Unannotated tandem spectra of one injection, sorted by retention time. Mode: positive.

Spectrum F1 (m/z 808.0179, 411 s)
strong [>40%]: 787.6081, 786.6047
medium [10-40%]: 788.6096, 184.0736
weak [<10%]: 625.5244, 749.5112

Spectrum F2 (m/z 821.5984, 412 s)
strong [>40%]: 810.6008
medium [10-40%]: 184.0729
weak [<10%]: 773.5035, 812.6048, 649.5230, 811.5987, 814.6263, 813.6172, 787.6071

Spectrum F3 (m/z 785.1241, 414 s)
strong [>40%]: 184.0737
weak [<10%]: 185.0750, 783.5764, 125.0007, 782.5604, 369.3508, 760.5872, 783.1110

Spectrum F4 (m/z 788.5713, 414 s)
strong [>40%]: 184.0733, 185.0760
medium [10-40%]: 186.0779, 786.0956
weak [<10%]: 125.0002, 525.3754, 526.3776, 86.0975

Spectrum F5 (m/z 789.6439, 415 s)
strong [>40%]: 184.0733, 185.0764, 186.0781
weak [<10%]: 787.0936, 187.0810, 124.9998

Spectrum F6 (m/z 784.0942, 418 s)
strong [>40%]: 184.0725
weak [<10%]: 185.0762, 369.3543, 780.5530

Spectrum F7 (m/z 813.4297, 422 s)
strong [>40%]: 184.0725
medium [10-40%]: 185.0750, 811.0297
weak [<10%]: 124.9997, 525.3762, 184.9612, 86.0970, 524.3716

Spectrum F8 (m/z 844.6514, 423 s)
strong [>40%]: 786.6051
medium [10-40%]: 184.0723

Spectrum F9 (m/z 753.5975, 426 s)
strong [>40%]: 390.3077, 612.5442, 389.3044
medium [10-40%]: 364.2617, 365.2632, 370.3535, 369.3491
weak [<10%]: 513.3171, 735.5477, 628.5438, 611.5397, 349.1990, 512.3115, 279.2686

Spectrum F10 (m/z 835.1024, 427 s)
strong [>40%]: 776.5279, 651.5327, 775.5297, 652.5372, 184.0730
medium [10-40%]: 835.1004, 629.5518, 630.5563
weak [<10%]: 146.9814, 812.6201, 185.0760, 813.6077, 832.9162

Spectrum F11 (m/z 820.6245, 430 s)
strong [>40%]: 762.6044, 820.6312
medium [10-40%]: 184.0732

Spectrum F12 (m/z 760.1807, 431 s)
strong [>40%]: 184.0728
weak [<10%]: 185.0757

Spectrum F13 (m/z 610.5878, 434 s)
strong [>40%]: 610.5912
medium [10-40%]: 369.3505, 59.0624
weak [<10%]: 534.5215, 575.4910, 593.4688, 337.2837, 355.0781, 264.2704

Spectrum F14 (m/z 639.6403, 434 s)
strong [>40%]: 639.6429
medium [10-40%]: 88.1130, 622.3165
weak [<10%]: 534.5257, 510.1813, 552.5416, 622.3489, 621.6203, 264.2673, 566.2612, 282.2914, 534.5468, 622.2874, 622.3947

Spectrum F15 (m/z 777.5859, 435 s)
strong [>40%]: 386.2793, 385.2749, 636.5438, 392.2931
medium [10-40%]: 393.2966
weak [<10%]: 509.2894, 508.2811, 759.5542, 637.5663, 635.5336, 308.3048, 307.2971

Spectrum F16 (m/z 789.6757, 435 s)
strong [>40%]: 184.0730
medium [10-40%]: 185.0753, 787.1089
weak [<10%]: 124.9998, 184.9626, 525.3771, 524.3722, 184.8567, 86.0976, 606.5572

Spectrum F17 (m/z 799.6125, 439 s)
strong [>40%]: 788.6183, 184.0726
medium [10-40%]: 751.5282
weak [<10%]: 627.5283, 789.6282, 185.0774, 765.5214

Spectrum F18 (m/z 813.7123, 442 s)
strong [>40%]: 184.0729
medium [10-40%]: 185.0761
weak [<10%]: 186.0768, 795.6678, 811.0796

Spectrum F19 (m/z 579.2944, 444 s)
strong [>40%]: 301.1417
medium [10-40%]: 579.2967

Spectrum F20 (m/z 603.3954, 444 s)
strong [>40%]: 369.3583, 265.2694, 447.3612, 264.2703, 370.3658, 370.3477, 559.4481
medium [10-40%]: 369.3343, 217.1277, 59.0624, 369.3845

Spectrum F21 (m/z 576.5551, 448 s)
strong [>40%]: 576.5620
medium [10-40%]: 195.1239
weak [<10%]: 133.0852, 377.3277, 363.3139, 280.1602, 89.0608, 279.1564, 264.2685, 177.1178, 559.5034, 149.0235, 107.0702, 207.0893

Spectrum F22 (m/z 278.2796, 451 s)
strong [>40%]: 149.0228
medium [10-40%]: 205.0857
weak [<10%]: 121.0280

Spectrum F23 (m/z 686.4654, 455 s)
strong [>40%]: 391.2863
medium [10-40%]: 279.1602, 149.0232, 340.2932, 669.5320
weak [<10%]: 341.2945, 167.0351, 205.0871, 261.1485, 339.2850, 635.4158, 408.3237

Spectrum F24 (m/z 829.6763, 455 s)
strong [>40%]: 184.0732
medium [10-40%]: 770.4807, 646.4909
weak [<10%]: 185.0777, 811.6797

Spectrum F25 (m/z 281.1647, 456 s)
strong [>40%]: 151.0270, 150.0259, 149.0228
medium [10-40%]: 281.1632, 207.0923
weak [<10%]: 206.0878, 205.0845, 122.0317, 121.0280

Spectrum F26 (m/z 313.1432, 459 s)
strong [>40%]: 149.0224, 91.0542
medium [10-40%]: 205.0857
weak [<10%]: 281.2476, 212.0642, 65.0412, 269.0419, 137.0974, 239.0673

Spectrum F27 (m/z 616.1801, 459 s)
strong [>40%]: 616.1781
medium [10-40%]: 557.1625
weak [<10%]: 498.1629, 599.4449

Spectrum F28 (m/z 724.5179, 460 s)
strong [>40%]: 664.4595, 724.5120
medium [10-40%]: 608.3931
weak [<10%]: 552.3324, 663.4529, 607.3901, 496.2733

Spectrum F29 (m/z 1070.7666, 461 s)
strong [>40%]: 663.4543
medium [10-40%]: 680.4799, 1070.7675
weak [<10%]: 607.3906, 790.6171, 663.4998, 680.4481

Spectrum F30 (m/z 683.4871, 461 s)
strong [>40%]: 666.4647
medium [10-40%]: 610.3997, 683.4897, 554.3407
weak [<10%]: 497.2820, 553.3293, 498.2713, 609.4164, 665.4719

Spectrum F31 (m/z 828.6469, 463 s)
strong [>40%]: 666.6404
medium [10-40%]: 648.6321, 184.0722
weak [<10%]: 769.5002, 810.6829

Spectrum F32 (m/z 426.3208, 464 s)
strong [>40%]: 426.3213
medium [10-40%]: 417.3101, 162.9454
weak [<10%]: 264.2647, 264.2792, 396.7954, 404.3279, 184.0769, 166.0552, 396.7732, 91.0566, 71.0929, 86.0990, 137.1353

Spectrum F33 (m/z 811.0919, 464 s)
strong [>40%]: 751.5791, 627.5910
medium [10-40%]: 184.0735, 752.5857, 750.5753
weak [<10%]: 626.5787, 628.5934, 587.6046

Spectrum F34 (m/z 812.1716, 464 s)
strong [>40%]: 809.6541, 810.6593, 184.0732, 753.5502, 788.6756, 812.1656, 787.6644
medium [10-40%]: 629.5549, 787.6946, 752.5771, 776.5983, 751.5923, 750.5805, 777.6019

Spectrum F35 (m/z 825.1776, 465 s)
strong [>40%]: 184.0725, 813.6871, 814.6925
medium [10-40%]: 825.1669
weak [<10%]: 776.5958, 777.6003, 185.0763, 766.5470, 652.5938, 810.6528

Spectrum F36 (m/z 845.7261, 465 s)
strong [>40%]: 787.6710
medium [10-40%]: 845.7204, 184.0728

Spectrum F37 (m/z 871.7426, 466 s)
strong [>40%]: 813.6870
medium [10-40%]: 871.7393, 184.0730

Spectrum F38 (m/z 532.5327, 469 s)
strong [>40%]: 532.5327
medium [10-40%]: 151.0955
weak [<10%]: 333.3051, 89.0607, 133.0828, 347.3188, 530.8281, 319.2811, 329.2194

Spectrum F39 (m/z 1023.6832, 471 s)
strong [>40%]: 835.6682, 199.1321, 745.5764
medium [10-40%]: 744.5721, 633.5214
weak [<10%]: 1006.6826, 808.5315, 633.8614, 632.5193, 1006.6429, 837.6624, 965.7130, 963.6263, 836.6651

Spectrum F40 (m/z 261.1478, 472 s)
strong [>40%]: 98.9741, 159.9962, 158.9959, 244.1557, 201.0678, 140.9960
medium [10-40%]: 99.9748, 139.9983, 226.1166
weak [<10%]: 160.0441

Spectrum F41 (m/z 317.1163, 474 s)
strong [>40%]: 317.1134
weak [<10%]: 256.9569, 102.0996, 256.9739, 300.1402, 300.2722, 98.9745, 196.9517, 264.2512, 88.1143, 300.3040

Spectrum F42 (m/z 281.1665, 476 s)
strong [>40%]: 151.0276, 150.0265, 149.0221
medium [10-40%]: 281.1643, 207.0901
weak [<10%]: 206.0871, 122.0292, 121.0290

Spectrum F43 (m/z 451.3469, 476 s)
strong [>40%]: 451.3461
medium [10-40%]: 59.0624, 173.0765
weak [<10%]: 301.1373, 60.0627, 421.3142, 390.9886, 60.0819, 149.0289

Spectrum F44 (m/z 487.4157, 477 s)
strong [>40%]: 427.3579, 165.0907, 429.3793, 445.3680
medium [10-40%]: 203.1119, 191.1079, 231.1384, 205.1180, 179.0722, 217.1223, 203.0978, 399.3435
weak [<10%]: 151.0740, 399.3171

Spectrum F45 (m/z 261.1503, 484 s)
strong [>40%]: 98.9758, 158.9922
medium [10-40%]: 141.0000, 139.9992, 201.0831, 99.9786, 174.1082, 88.1108, 159.9983
weak [<10%]: 220.0621, 177.0707, 159.0330, 59.0664

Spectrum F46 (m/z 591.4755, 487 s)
strong [>40%]: 591.4843, 369.3514
medium [10-40%]: 223.1375
weak [<10%]: 445.3760, 429.3684, 205.1251, 429.3849, 574.4002, 573.5408, 531.4296, 223.0936, 215.1849, 147.1133

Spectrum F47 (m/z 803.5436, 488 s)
strong [>40%]: 184.0726, 413.2685
medium [10-40%]: 803.5432
weak [<10%]: 185.0760, 801.1148

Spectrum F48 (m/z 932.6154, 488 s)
strong [>40%]: 219.1743, 876.5654, 255.1397, 820.4974
medium [10-40%]: 764.4287, 311.2004, 876.5221, 850.6827, 820.4752, 199.0766, 874.6959, 708.3391, 764.4532
weak [<10%]: 714.4253

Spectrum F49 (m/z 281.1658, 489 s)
strong [>40%]: 151.0278, 150.0262, 149.0229
medium [10-40%]: 281.1650, 207.0928
weak [<10%]: 206.0887, 205.0857, 121.0272, 122.0315, 123.0327

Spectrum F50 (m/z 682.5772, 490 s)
strong [>40%]: 369.3528, 665.4624, 682.5779
medium [10-40%]: 609.4081, 647.5432
weak [<10%]: 279.1935, 261.1845, 552.3294, 497.2700, 553.3254, 367.3393, 647.5229, 664.6215, 629.5274

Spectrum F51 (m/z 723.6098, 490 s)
strong [>40%]: 663.4607, 59.0630
medium [10-40%]: 370.3646, 607.3959, 551.3544, 608.5790, 706.5383, 706.4755, 495.2641, 369.3551
weak [<10%]: 578.5137, 551.3201, 355.1777, 355.1979

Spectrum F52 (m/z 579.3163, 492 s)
strong [>40%]: 301.1411

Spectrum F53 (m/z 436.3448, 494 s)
strong [>40%]: 436.3483
medium [10-40%]: 149.0220, 391.2841, 377.1192, 419.3132
weak [<10%]: 217.0481, 377.1345, 391.2988, 261.0303, 395.1027, 113.0559, 167.0305, 71.0912, 275.1677

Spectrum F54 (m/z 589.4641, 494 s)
strong [>40%]: 589.4608
medium [10-40%]: 59.0617
weak [<10%]: 221.1125, 587.6131, 587.5840, 311.1504

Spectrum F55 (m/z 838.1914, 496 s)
strong [>40%]: 779.6107, 778.6084, 654.6151, 655.6186
medium [10-40%]: 838.1899
weak [<10%]: 836.0063

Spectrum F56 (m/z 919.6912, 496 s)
strong [>40%]: 919.6807, 837.6793
medium [10-40%]: 778.6149
weak [<10%]: 838.6937

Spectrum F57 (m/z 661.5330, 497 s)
strong [>40%]: 661.5327
medium [10-40%]: 301.1430, 59.0621
weak [<10%]: 312.2981, 383.1522, 369.3408, 311.2904, 593.5823, 644.5526, 369.3603, 593.6268, 383.3284, 644.4952, 284.2676

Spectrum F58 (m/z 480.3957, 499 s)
strong [>40%]: 480.3974, 88.1119
medium [10-40%]: 89.1149, 463.3714, 445.3669
weak [<10%]: 167.9929, 90.1210, 406.1851, 391.2740, 462.2461

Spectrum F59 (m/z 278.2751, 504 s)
strong [>40%]: 149.0226
medium [10-40%]: 205.0857
weak [<10%]: 121.0289

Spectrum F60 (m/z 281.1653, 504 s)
strong [>40%]: 151.0278, 150.0257, 149.0228
medium [10-40%]: 281.1638, 207.0913
weak [<10%]: 206.0893, 121.0278, 122.0311, 205.0869, 123.0331

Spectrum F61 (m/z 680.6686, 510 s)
strong [>40%]: 680.6678
medium [10-40%]: 663.4548, 59.0625
weak [<10%]: 607.3932, 551.3316, 604.6064, 495.2668, 662.6483, 369.3509, 264.2687, 622.6165

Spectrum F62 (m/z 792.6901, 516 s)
strong [>40%]: 792.6834
medium [10-40%]: 88.1127, 493.3886
weak [<10%]: 603.5339, 310.3112, 519.4018, 385.2726, 491.3704, 495.4125, 577.5184, 775.6434, 790.1536, 775.6096, 641.5618

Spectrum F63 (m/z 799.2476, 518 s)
strong [>40%]: 799.2510, 392.2915
medium [10-40%]: 391.2848
weak [<10%]: 149.0232, 59.0621, 737.4508, 184.0756, 279.1574, 150.0269, 261.1490, 521.5005, 167.0328, 698.5400, 737.4183

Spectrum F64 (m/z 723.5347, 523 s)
strong [>40%]: 370.3558, 369.3527, 723.5347
medium [10-40%]: 688.5769
weak [<10%]: 355.1885, 670.5660, 319.2266, 706.5884, 301.2167, 320.2300, 302.2191, 161.1313

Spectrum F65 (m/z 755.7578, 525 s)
strong [>40%]: 755.7630
medium [10-40%]: 88.1116, 668.6577, 697.5839
weak [<10%]: 482.3900, 614.5811, 452.5255, 451.5251, 650.6581, 74.0980, 365.1306, 660.1640, 385.2313, 614.5416

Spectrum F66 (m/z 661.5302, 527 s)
strong [>40%]: 661.5375
medium [10-40%]: 301.1418
weak [<10%]: 383.1413, 369.3472, 579.2915, 293.1772, 439.3796, 461.3734, 413.2703, 383.2998, 659.4461, 233.2190, 190.1624, 383.3399

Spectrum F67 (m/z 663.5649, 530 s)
strong [>40%]: 663.5724, 607.3917, 495.2685, 551.3301
medium [10-40%]: 369.3528, 645.5650, 645.6451, 439.2038
weak [<10%]: 383.1311, 646.5278, 563.4876, 367.3423, 549.4634, 603.4251

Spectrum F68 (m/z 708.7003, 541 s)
strong [>40%]: 708.6982
medium [10-40%]: 59.0623
weak [<10%]: 409.3332, 603.5309, 411.3465, 632.6385, 407.3184, 88.1120, 369.3474, 672.6439, 368.3399, 430.2502, 385.3453, 593.5132

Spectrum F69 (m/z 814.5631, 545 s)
strong [>40%]: 814.5612, 184.0735, 796.5558
medium [10-40%]: 712.3888, 780.5487
weak [<10%]: 745.5201, 763.5263, 726.4764, 779.5545, 747.4816, 778.5527, 185.0755, 711.3694, 710.3950

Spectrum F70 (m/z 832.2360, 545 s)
strong [>40%]: 832.2429
medium [10-40%]: 355.0724
weak [<10%]: 773.5095, 649.5206, 281.0510, 429.0924, 184.0728, 503.1163, 341.0176, 221.0828, 577.1282, 503.0944, 415.0374, 266.9997

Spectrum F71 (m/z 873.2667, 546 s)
strong [>40%]: 873.2693, 786.6041
weak [<10%]: 184.0737, 59.0623, 268.9715

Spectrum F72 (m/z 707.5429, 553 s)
strong [>40%]: 370.3563, 369.3526, 672.5823
medium [10-40%]: 707.5430
weak [<10%]: 303.2323, 368.3403, 304.2354, 367.3379

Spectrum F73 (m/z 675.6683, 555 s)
strong [>40%]: 640.6306
medium [10-40%]: 360.3531, 675.6688
weak [<10%]: 658.6430

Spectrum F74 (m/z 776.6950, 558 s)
strong [>40%]: 776.6837
medium [10-40%]: 640.6280, 88.1126
weak [<10%]: 675.6680, 369.3521, 360.3571, 759.7203, 119.0254, 680.6270, 759.7477, 758.5501, 74.0968, 759.6008, 658.6507

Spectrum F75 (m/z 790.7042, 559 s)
strong [>40%]: 88.1120
medium [10-40%]: 184.0726, 772.5457, 756.5523, 686.6294
weak [<10%]: 132.9869, 754.5448

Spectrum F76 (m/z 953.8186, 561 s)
strong [>40%]: 640.6318, 675.6665
medium [10-40%]: 279.1578
weak [<10%]: 658.6440, 360.3511, 205.0850, 149.0231, 578.5276

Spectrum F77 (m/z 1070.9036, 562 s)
strong [>40%]: 1070.8916, 680.6208, 413.2672
weak [<10%]: 663.4554

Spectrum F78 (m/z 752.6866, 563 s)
strong [>40%]: 88.1126
medium [10-40%]: 369.3558, 711.3945, 89.1148
weak [<10%]: 717.5811, 392.2986, 717.6506, 717.7028, 692.5098, 735.5110, 735.7210, 74.0984, 692.8719, 735.5267

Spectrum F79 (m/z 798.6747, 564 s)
strong [>40%]: 798.6799
medium [10-40%]: 391.2864, 88.1126
weak [<10%]: 149.0230, 780.5617, 680.6226, 279.1598, 184.0740, 167.0334, 408.3129

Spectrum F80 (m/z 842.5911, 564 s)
strong [>40%]: 842.5920
medium [10-40%]: 824.5808, 184.0728, 808.5920
weak [<10%]: 807.7415, 825.7621, 784.5811, 806.5772, 782.5510, 824.7334, 738.4426, 825.5859, 795.5610, 538.5225

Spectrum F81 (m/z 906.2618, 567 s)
strong [>40%]: 906.2579
medium [10-40%]: 429.0899
weak [<10%]: 355.0709, 341.0191, 281.0510, 221.0836, 503.1030, 295.1106, 889.2302, 516.2076

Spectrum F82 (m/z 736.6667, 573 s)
strong [>40%]: 736.6613, 701.5849
medium [10-40%]: 431.2892, 369.3491, 719.5817, 683.5736, 719.6054, 179.0012, 701.7206
weak [<10%]: 413.2745, 719.6421, 74.0991, 367.2255, 618.1864

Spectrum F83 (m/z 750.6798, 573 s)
strong [>40%]: 750.6777
medium [10-40%]: 88.1124
weak [<10%]: 617.1876, 479.4028, 715.5703

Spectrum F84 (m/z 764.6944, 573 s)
strong [>40%]: 579.5350, 617.1793
medium [10-40%]: 102.1280, 369.3503, 493.4236
weak [<10%]: 616.1779, 547.4698, 519.4374, 702.6078, 413.2708, 575.5121, 575.4837, 682.6080, 467.4078

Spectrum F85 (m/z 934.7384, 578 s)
strong [>40%]: 623.5022, 917.7351
medium [10-40%]: 621.4861, 625.5205, 899.7512, 647.5093, 649.5171
weak [<10%]: 613.4769, 615.4982, 827.6774, 607.5605, 815.6389, 339.2917, 633.5136

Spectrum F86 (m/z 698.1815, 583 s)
strong [>40%]: 638.1590, 698.1781
medium [10-40%]: 594.1725, 656.1761, 521.1422

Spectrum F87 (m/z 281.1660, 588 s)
strong [>40%]: 151.0275, 150.0256, 149.0219
medium [10-40%]: 281.1655, 207.0904
weak [<10%]: 206.0887, 122.0304, 205.0855, 121.0285

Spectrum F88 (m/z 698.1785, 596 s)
strong [>40%]: 638.1585, 698.1830
medium [10-40%]: 594.1686, 656.1721, 521.1375

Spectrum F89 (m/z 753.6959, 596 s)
strong [>40%]: 753.6995
medium [10-40%]: 88.1124
weak [<10%]: 638.5657, 736.5507, 677.4416, 89.1181, 369.3615, 735.7312, 693.5084, 59.0655, 413.2786, 413.2513

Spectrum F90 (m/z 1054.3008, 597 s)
strong [>40%]: 1054.3041
weak [<10%]: 355.0688, 429.0872, 184.0731, 503.1082, 281.0521, 577.1232, 221.0852, 341.0186, 1050.9260, 185.0756, 295.0964, 1037.2593, 415.0279

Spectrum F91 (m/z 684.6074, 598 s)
strong [>40%]: 369.3502, 428.3643
medium [10-40%]: 649.5929
weak [<10%]: 387.3591, 467.4125, 446.3665, 243.2102

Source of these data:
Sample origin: Mus musculus
Study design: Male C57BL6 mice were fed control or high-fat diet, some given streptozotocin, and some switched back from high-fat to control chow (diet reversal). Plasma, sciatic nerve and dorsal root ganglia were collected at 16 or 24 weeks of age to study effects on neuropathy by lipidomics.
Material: plasma
Time: 24 weeks of age
Strain: C57BL/6
Treatment: high-fat diet
Dataset: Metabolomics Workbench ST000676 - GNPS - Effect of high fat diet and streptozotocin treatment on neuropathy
